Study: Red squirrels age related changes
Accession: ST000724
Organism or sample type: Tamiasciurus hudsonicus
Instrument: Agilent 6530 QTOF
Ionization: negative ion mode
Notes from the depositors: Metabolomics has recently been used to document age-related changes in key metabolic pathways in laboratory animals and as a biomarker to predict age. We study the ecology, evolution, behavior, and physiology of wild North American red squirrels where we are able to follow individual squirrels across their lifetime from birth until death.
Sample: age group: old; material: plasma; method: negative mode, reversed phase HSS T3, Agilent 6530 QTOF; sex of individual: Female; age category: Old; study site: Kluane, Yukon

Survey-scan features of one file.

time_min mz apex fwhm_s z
24.02 203.972 2.8e3 8 -
24.02 348.948 2.6e3 23 -
24.02 950.493 1.9e3 7 1
24.03 218.953 3.4e3 9 -
24.03 383.353 1.9e3 3 1
24.03 219.953 1.5e3 9 -
24.04 846.586 3.3e3 6 1
24.04 439.415 2.8e3 3 1
24.05 788.976 1.0e4 21 -
24.05 858.519 2.2e3 16 -
24.05 898.562 1.6e3 3 1
24.06 868.534 9.9e3 3 1
24.06 790.518 8.1e3 4 -
24.06 936.524 3.2e3 3 1
24.06 854.558 2.1e3 4 1
24.08 816.555 9.4e3 6 -
24.08 712.493 3.2e3 4 1
24.08 580.496 3.1e3 4 1
24.08 820.568 2.2e3 5 1
24.08 836.547 2.1e3 7 1
24.09 501.452 6.1e3 4 1
24.09 681.531 4.6e3 5 -
24.09 459.349 4.2e3 3 1
24.09 687.543 2.4e3 5 1
24.09 741.535 2.3e3 6 -
24.09 742.539 2.1e3 5 -
24.10 507.273 4.0e3 15 1
24.10 833.517 3.4e3 6 1
24.10 675.484 1.5e3 5 1
24.11 817.557 2.8e3 5 1
24.11 610.507 2.3e3 4 1
24.11 877.531 2.3e3 5 -
24.11 780.520 2.0e3 3 1
24.11 682.536 1.9e3 5 -
24.11 782.687 1.7e3 8 1
24.12 874.561 7.7e3 6 1
24.12 643.555 5.4e3 4 1
24.12 883.541 4.1e3 6 1
24.12 805.527 3.7e3 7 1
24.12 786.514 3.1e3 4 1
24.12 677.500 2.4e3 10 1
24.14 880.537 1.6e3 3 1
24.15 590.493 3.9e3 4 1
24.15 710.595 3.5e3 4 1
24.15 362.947 2.8e3 4 1
24.15 789.978 1.9e3 23 -
24.15 163.898 1.8e3 3 -
24.15 119.908 1.7e3 4 -
24.16 986.536 2.9e3 3 -
24.16 908.520 2.0e3 3 1
24.16 980.513 1.5e3 3 1
24.16 840.533 1.0e4 4 1
24.16 134.869 2.4e3 6 -
24.16 778.524 1.7e3 4 1
24.17 856.536 1.6e3 3 -
24.18 491.360 6.6e3 17 1
24.18 598.505 2.9e3 4 1
24.18 595.376 2.2e3 5 1
24.19 512.283 2.0e3 4 1
24.20 468.255 6.8e3 4 1
24.20 568.496 4.4e3 4 1
24.20 682.598 3.2e3 3 1
24.21 487.259 6.3e3 4 1
24.21 791.524 5.7e3 7 -
24.21 700.493 2.9e3 3 1
24.21 982.748 6.5e3 5 1
24.23 792.519 5.5e3 7 1
24.23 453.431 2.8e3 4 1
24.23 886.542 2.6e3 12 -
24.23 806.509 1.8e3 10 -
24.24 720.497 2.1e3 4 -
24.25 773.580 8.5e3 5 1
24.26 869.539 4.7e3 8 -
24.26 722.667 3.2e3 13 1
24.26 870.558 1.8e3 8 -
24.27 936.523 2.4e3 3 -
24.27 841.565 1.5e3 4 -
24.28 900.578 3.6e3 4 1
24.28 163.897 1.7e3 10 -
24.28 538.299 1.6e3 3 -
24.29 365.343 4.9e3 4 1
24.29 838.562 3.2e3 6 1
24.29 362.946 2.7e3 5 1
24.29 844.535 2.2e3 4 -
24.29 698.912 1.9e3 13 -
24.29 119.907 1.5e3 4 -
24.30 962.536 3.1e3 5 1
24.30 884.524 2.5e3 6 -
24.30 956.518 1.5e3 6 -
24.30 912.516 1.5e3 6 1
24.31 812.530 1.9e3 5 1
24.33 134.866 2.6e3 17 -
24.33 741.533 1.9e3 6 -
24.34 134.869 2.3e3 8 -
24.36 840.534 7.3e3 4 1
24.36 918.548 6.4e3 4 1
24.36 866.550 2.0e3 4 1
24.36 944.564 1.6e3 5 1
24.36 761.582 1.0e4 3 -
24.36 830.517 2.2e3 2 1
